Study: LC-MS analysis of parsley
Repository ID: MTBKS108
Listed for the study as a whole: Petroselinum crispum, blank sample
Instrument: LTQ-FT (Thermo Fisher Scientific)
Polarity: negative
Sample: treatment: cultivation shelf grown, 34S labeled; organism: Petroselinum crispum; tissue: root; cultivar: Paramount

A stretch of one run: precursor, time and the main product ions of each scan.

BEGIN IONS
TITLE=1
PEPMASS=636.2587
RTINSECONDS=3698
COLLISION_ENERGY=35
215.1810 3
249.1671 2
326.0248 3
344.2186 13
360.1768 3
378.2310 100
507.4088 3
592.3282 5
618.3199 3
END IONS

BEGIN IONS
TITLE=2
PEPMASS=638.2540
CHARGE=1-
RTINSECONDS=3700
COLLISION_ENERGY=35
233.0596 2
251.1065 4
327.2161 2
344.0701 9
345.1685 4
362.1906 4
363.1817 2
380.2010 100
381.1763 53
620.5471 3
621.2760 3
END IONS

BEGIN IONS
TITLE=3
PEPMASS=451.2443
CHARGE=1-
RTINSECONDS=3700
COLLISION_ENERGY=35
145.0310 10
223.1023 7
241.1258 15
267.1694 3
281.1706 6
282.1741 6
299.1664 100
300.2417 15
357.3276 3
375.2992 5
402.2732 3
433.2831 57
434.2625 28
435.2954 4
END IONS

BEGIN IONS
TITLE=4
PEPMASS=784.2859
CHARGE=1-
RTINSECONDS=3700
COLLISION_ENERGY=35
254.1150 8
323.2960 5
419.0748 12
426.2202 4
444.3840 9
452.1897 7
462.2096 5
470.2732 10
488.2292 34
506.1947 43
655.2357 15
730.2636 5
748.3705 17
766.2843 100
END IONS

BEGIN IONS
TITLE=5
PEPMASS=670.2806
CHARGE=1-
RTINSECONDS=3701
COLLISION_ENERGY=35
232.1336 8
340.1388 3
358.2721 9
376.2454 6
394.2012 5
412.2594 100
652.3725 2
END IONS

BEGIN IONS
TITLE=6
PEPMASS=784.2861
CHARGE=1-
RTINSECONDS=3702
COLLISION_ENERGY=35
254.1213 17
419.1790 15
444.3233 20
452.1793 13
470.2195 20
488.2051 56
506.2029 77
568.0907 10
655.3257 22
730.3748 11
740.3535 10
748.3799 16
765.8430 38
766.4512 100
END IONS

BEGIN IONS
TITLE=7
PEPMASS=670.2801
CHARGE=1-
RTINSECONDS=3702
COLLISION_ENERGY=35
232.0596 7
358.2434 8
376.1902 5
394.1415 7
412.2032 100
652.4696 3
END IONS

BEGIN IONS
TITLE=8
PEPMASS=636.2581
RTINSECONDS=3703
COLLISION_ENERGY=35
215.1345 3
249.0859 2
309.0235 2
326.2084 3
344.2556 7
360.1712 5
378.2263 100
507.4329 2
592.3025 3
618.1066 3
END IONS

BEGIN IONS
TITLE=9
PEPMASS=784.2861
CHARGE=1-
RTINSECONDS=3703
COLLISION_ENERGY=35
254.0666 12
419.2906 16
444.2407 10
452.2423 9
470.1667 14
488.2490 38
489.2967 14
506.2112 60
507.3132 18
655.3130 18
656.4279 10
748.2613 14
766.3165 100
767.2902 59
END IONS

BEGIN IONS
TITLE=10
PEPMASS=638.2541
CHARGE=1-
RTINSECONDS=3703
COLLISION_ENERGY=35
306.1057 4
308.1615 27
317.3536 74
327.1345 5
345.1266 5
346.1793 8
363.2492 7
380.1572 92
381.2153 100
382.2586 79
510.5601 5
596.1273 6
621.5075 9
622.3461 5
END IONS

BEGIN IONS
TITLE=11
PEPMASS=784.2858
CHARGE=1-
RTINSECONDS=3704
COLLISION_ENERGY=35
254.0598 9
383.2050 5
419.2032 12
444.3436 13
452.2575 10
462.2377 8
470.1928 10
488.1651 35
506.2656 40
655.3494 11
722.4955 5
730.3627 7
748.4185 11
766.2709 100
END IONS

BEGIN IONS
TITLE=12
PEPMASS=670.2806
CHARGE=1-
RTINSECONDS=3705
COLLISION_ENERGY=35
232.1400 7
340.2503 4
358.2468 10
376.1827 6
394.2717 9
412.1648 100
652.2406 2
END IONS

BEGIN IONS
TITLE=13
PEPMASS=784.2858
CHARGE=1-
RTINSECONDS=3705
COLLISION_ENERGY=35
254.1185 13
419.2475 14
444.3236 13
452.2454 9
462.2937 12
470.2312 14
488.2241 50
489.2310 15
506.2023 65
507.3084 18
655.3388 19
748.3135 11
766.3058 100
767.3357 64
END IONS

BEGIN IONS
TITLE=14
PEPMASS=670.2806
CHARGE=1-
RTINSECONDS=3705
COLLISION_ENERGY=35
232.1897 9
233.2238 4
340.2770 2
341.1863 3
358.1838 6
359.3564 7
376.2650 7
377.3345 3
394.2172 10
395.2006 5
412.2158 100
413.2044 87
627.2785 2
653.1481 3
END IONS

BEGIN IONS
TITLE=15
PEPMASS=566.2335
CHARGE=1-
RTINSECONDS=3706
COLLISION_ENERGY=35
178.9762 6
211.2332 2
254.0768 14
255.2105 4
272.1431 10
273.1091 7
290.0700 6
291.1325 3
293.2195 2
308.0756 100
309.0940 57
523.2899 10
549.3245 4
END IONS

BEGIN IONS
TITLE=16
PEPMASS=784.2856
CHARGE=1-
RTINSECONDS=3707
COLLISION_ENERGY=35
254.1983 14
419.2759 18
444.1039 15
445.3438 10
452.2304 12
470.1831 16
488.2361 45
489.2536 20
506.2464 61
507.3471 36
655.3184 22
656.4144 14
766.3295 94
767.3405 100
END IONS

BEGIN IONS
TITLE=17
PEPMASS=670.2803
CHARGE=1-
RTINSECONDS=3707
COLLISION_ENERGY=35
232.0787 9
233.1369 6
340.2347 2
341.1224 5
358.2142 10
359.2103 9
376.2269 4
377.2805 6
394.2396 6
395.2626 9
412.1868 100
413.2117 97
652.6523 2
653.4293 4
END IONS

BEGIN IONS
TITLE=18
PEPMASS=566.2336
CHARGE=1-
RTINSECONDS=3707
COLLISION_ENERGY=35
178.9982 3
254.1452 9
255.1837 3
272.0712 10
273.0522 4
290.1094 7
291.1913 2
308.1280 100
309.2175 52
470.3968 3
481.3759 4
521.4200 2
523.3067 3
END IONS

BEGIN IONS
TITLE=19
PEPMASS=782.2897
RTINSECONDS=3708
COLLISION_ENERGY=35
323.1973 13
341.2957 7
419.1445 10
444.1121 9
452.1998 8
486.1625 17
488.2650 15
504.2576 23
506.2689 23
566.2655 13
653.3506 38
738.4116 8
746.3632 9
764.3841 100
END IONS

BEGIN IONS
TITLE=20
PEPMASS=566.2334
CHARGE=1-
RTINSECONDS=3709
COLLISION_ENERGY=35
179.0651 3
254.1595 9
255.1687 5
272.1183 9
273.2062 3
290.1338 6
308.1106 100
309.1846 44
481.3577 3
523.2333 4
END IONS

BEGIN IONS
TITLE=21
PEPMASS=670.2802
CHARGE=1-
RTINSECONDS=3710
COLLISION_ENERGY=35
232.2105 8
233.1207 3
340.1987 4
341.1935 4
358.1985 10
359.1975 5
376.1765 7
377.1599 6
394.1954 5
395.2715 6
412.1725 100
413.1747 82
641.1354 2
653.4112 6
END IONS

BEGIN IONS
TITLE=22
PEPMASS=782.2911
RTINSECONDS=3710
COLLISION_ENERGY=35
254.0249 7
323.2444 4
417.2964 5
442.3607 5
444.2014 5
452.1233 6
470.1628 15
486.2982 19
488.3022 12
504.3086 17
506.3770 17
653.1528 14
746.3052 8
764.4124 100
END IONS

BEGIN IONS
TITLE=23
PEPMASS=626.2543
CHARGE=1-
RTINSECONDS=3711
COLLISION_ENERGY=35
254.0980 10
272.1624 7
290.0943 7
306.1912 2
308.0994 100
317.2739 51
353.3873 5
563.3169 13
564.4249 7
607.5847 4
608.4315 9
END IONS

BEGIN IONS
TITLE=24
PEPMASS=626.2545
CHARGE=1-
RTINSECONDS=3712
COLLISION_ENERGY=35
254.1968 5
272.1428 5
290.1339 6
308.1170 100
317.2284 32
353.0372 4
563.2648 10
564.3408 5
608.3491 8
END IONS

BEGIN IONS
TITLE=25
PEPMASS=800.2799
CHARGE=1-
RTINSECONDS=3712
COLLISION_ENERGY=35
254.1382 10
341.1968 9
419.2090 12
444.2878 9
452.1513 11
470.2241 19
488.3229 45
506.2922 86
635.3669 8
671.3864 19
746.4263 21
764.3777 28
781.5499 42
782.3533 100
END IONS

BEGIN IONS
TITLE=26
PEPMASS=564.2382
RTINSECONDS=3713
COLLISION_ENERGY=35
254.0157 12
269.1206 66
270.1447 52
272.1048 17
275.1980 8
288.1132 9
306.1121 100
431.3441 6
432.2714 11
484.4102 7
520.1879 10
528.1752 5
545.4891 5
546.2852 8
END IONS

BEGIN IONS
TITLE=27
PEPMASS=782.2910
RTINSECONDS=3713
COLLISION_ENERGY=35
254.1625 9
364.7457 8
408.2208 7
417.3251 8
419.1110 8
442.2961 9
486.2588 19
488.2466 24
504.2541 14
506.1453 34
566.1230 7
653.2803 18
746.3082 13
764.2224 100
END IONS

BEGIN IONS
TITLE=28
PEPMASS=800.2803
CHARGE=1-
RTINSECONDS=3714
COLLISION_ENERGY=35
254.0423 6
419.2863 11
444.2532 9
452.2435 9
470.2824 11
488.2162 45
506.2778 78
548.3446 6
635.4017 10
671.3661 18
746.2881 16
764.4590 23
781.4848 28
782.3859 100
END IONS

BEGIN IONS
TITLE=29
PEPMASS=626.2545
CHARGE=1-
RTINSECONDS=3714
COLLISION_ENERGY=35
254.0057 5
272.1500 11
290.1859 6
306.2101 2
308.1609 100
317.2428 43
353.2303 3
497.2935 2
563.3551 7
564.3288 11
608.2387 5
END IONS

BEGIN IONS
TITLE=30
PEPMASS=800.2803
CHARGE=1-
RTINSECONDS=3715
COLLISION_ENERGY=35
419.3170 11
444.2529 12
470.2469 14
488.2350 53
489.2091 13
506.1927 100
507.1865 21
671.3312 18
746.3469 16
747.2647 10
764.2922 26
765.3544 13
782.3320 95
783.3300 47
END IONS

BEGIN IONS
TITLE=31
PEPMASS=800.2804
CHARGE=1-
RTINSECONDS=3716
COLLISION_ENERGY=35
419.3010 8
444.2488 15
452.2723 10
462.3127 7
470.3271 16
488.1937 46
506.2048 84
548.2164 12
635.2729 10
671.3244 13
746.3419 15
764.3950 29
781.4529 19
782.3139 100
END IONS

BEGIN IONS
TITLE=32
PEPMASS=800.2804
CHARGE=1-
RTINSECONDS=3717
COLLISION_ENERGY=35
254.1755 6
419.1678 12
444.2090 8
470.2523 11
488.1887 47
489.2499 11
506.2289 98
507.2146 18
671.2175 16
746.3356 12
764.3898 24
765.3259 11
782.2690 100
783.3306 43
END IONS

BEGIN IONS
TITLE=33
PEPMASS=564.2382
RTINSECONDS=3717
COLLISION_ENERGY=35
254.1081 9
269.1518 98
270.1849 100
272.1157 4
291.2233 5
306.0991 37
370.9456 6
431.5208 10
432.1971 22
444.4028 8
446.3145 5
518.3162 3
520.3493 16
546.1138 14
END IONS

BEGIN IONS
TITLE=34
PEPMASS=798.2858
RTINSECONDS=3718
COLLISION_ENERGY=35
254.1099 8
452.1813 14
460.2856 7
470.2152 15
486.2556 28
488.3153 22
504.2755 48
506.1552 46
669.3871 26
744.4067 8
762.3110 22
764.4274 13
779.6779 15
780.3394 100
END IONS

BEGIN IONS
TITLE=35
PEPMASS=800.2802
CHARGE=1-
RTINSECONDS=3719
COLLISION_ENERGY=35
419.1832 13
444.2686 11
452.1653 11
470.1295 11
488.2147 56
489.2950 13
506.1985 99
507.2318 23
671.2761 17
746.3339 17
764.3757 28
765.3025 14
782.2894 100
783.3235 42
END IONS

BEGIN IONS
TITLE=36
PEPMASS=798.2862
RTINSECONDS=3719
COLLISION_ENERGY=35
442.3367 7
444.3353 10
452.2007 8
470.2662 8
486.2421 21
488.3171 26
504.2349 43
506.2689 35
669.2839 17
736.4152 6
746.4023 6
762.3823 15
764.2737 8
780.2722 100
END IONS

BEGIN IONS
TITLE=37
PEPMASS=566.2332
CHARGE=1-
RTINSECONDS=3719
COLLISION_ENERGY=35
253.9305 16
255.2549 8
272.2649 22
273.3398 6
274.2460 8
308.1237 100
309.1234 91
310.2045 79
399.1580 7
400.1060 6
481.3310 8
488.3460 6
549.4483 13
550.2430 14
END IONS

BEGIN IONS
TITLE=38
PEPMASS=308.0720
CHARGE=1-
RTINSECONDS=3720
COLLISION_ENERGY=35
128.0009 9
142.9526 9
161.9489 9
179.0797 18
210.1779 6
214.9543 2
254.1414 93
272.0857 100
290.1567 65
END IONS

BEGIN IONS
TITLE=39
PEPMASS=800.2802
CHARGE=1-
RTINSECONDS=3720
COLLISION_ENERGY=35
471.2281 11
488.1840 33
489.2271 34
490.3469 14
506.2610 59
507.2192 79
508.2305 25
672.4404 20
747.3195 20
748.3114 13
765.4194 28
766.4643 23
783.2629 100
784.3771 80
END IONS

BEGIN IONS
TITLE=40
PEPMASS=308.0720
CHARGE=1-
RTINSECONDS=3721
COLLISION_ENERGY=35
128.0087 10
143.0290 9
161.9609 11
179.0890 16
210.1674 5
215.0121 2
242.0843 2
254.1240 88
272.1074 100
290.1405 66
END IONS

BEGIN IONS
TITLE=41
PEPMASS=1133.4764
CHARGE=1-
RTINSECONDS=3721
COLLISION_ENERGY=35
550.3030 54
625.4710 50
647.3251 59
746.7091 23
794.6249 35
824.4886 28
875.4930 22
890.6595 24
1011.6414 31
1037.4008 17
1071.5432 25
1079.6345 74
1085.5138 27
1115.2527 100
END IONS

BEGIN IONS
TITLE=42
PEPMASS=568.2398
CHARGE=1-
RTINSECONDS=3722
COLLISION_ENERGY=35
179.1280 4
254.1127 9
255.1182 9
256.1660 6
272.1950 10
273.0760 9
274.1210 13
290.1887 7
291.1274 7
308.0968 100
309.0878 98
310.1864 79
524.2479 5
550.2888 9
END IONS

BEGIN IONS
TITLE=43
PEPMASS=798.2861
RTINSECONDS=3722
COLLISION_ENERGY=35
254.0744 7
419.2708 5
452.2720 9
470.3188 11
486.2228 23
488.2706 25
504.2833 33
506.1915 37
669.4244 11
744.3228 6
746.2524 6
762.2430 15
764.3825 8
780.2858 100
END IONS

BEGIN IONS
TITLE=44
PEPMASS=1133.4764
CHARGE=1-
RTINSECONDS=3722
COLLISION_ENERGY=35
524.2434 84
567.4587 48
825.1827 88
875.3000 100
879.3665 41
967.4869 24
1052.6750 49
1074.2323 47
1098.5039 55
END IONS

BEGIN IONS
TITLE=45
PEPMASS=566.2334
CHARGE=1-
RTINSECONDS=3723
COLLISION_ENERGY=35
179.0237 3
210.0735 2
254.1292 11
272.1178 10
290.1494 6
308.1086 100
548.1854 3
END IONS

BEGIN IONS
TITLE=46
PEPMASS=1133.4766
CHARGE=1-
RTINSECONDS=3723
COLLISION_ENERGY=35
565.8058 100
1087.4313 22
1115.8647 36
END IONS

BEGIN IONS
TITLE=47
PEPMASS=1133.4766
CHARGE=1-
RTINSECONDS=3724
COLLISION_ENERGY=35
525.4861 18
566.0625 84
567.3391 28
602.4203 19
695.6056 20
824.7968 24
831.2074 41
857.4064 27
858.2661 25
875.5945 44
876.2961 100
1027.3645 26
1104.6096 23
1116.2869 19
END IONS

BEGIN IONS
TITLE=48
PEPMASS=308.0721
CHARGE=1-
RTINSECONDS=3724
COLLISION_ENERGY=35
128.0144 8
143.0997 9
162.0173 11
179.0921 16
210.0211 5
254.0716 88
272.1031 100
290.0579 69
END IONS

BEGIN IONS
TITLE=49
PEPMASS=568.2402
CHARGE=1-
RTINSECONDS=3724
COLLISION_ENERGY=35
210.1021 5
254.1029 12
255.0239 12
256.1139 5
272.2542 15
273.2421 9
274.1427 12
290.0540 9
308.1104 72
309.1771 100
310.1849 77
514.4163 5
524.5081 5
550.3796 11
END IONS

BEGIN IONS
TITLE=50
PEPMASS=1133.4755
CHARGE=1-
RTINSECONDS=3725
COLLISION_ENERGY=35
744.4724 86
831.5129 43
875.5757 89
889.2046 15
1071.1138 40
1113.2012 100
END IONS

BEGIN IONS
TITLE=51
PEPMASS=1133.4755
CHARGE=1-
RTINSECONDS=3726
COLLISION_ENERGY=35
495.1678 15
566.4342 53
567.4836 17
599.2080 30
728.2746 23
813.4790 18
814.5522 24
822.0995 14
857.6877 48
875.2809 100
876.5500 32
1006.5372 11
1028.4579 11
1089.4445 36
END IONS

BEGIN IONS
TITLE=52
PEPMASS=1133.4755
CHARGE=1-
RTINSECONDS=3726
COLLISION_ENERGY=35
352.3101 10
599.1617 52
760.0507 6
797.7138 13
835.5183 45
876.3984 100
1005.6633 17
1027.2671 23
1037.4080 10
1073.8691 10
1087.2197 26
1105.7087 10
END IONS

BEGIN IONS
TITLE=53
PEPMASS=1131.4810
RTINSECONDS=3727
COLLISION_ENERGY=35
469.2936 68
920.1483 83
1112.0712 100
END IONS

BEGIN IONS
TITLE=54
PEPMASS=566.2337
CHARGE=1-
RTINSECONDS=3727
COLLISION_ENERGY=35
179.0855 3
210.1715 3
254.0751 11
272.0755 9
290.1045 7
308.1250 100
END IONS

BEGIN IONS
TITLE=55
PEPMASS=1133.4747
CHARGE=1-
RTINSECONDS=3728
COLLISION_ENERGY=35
485.0359 31
544.4674 89
832.3873 67
858.4304 100
862.5474 84
876.2386 66
877.3599 73
893.7810 77
1087.1733 32
1090.4246 48
1091.6484 55
1103.5525 57
1116.2462 78
1117.6268 39
END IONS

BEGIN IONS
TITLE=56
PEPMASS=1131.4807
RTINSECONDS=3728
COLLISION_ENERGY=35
1112.0509 100
END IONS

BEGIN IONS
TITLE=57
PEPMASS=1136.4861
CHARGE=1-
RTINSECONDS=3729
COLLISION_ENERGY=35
1046.3955 42
1048.5190 49
1067.4182 37
1127.0173 100
END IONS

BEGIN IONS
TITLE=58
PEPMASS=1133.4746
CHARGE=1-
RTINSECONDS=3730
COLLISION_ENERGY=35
566.2556 20
709.1189 14
717.9057 26
778.3752 58
813.0016 43
825.0999 41
832.5414 30
858.5876 41
877.6545 73
942.3979 36
961.8379 100
1073.5327 16
1089.4427 24
1099.3058 26
END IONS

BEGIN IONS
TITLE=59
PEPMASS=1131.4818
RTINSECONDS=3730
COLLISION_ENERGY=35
744.3478 37
1016.2234 63
1112.2446 100
END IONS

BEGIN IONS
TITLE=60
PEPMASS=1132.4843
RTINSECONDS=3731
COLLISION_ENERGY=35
1094.2231 9
1112.1140 100
1113.4084 44
END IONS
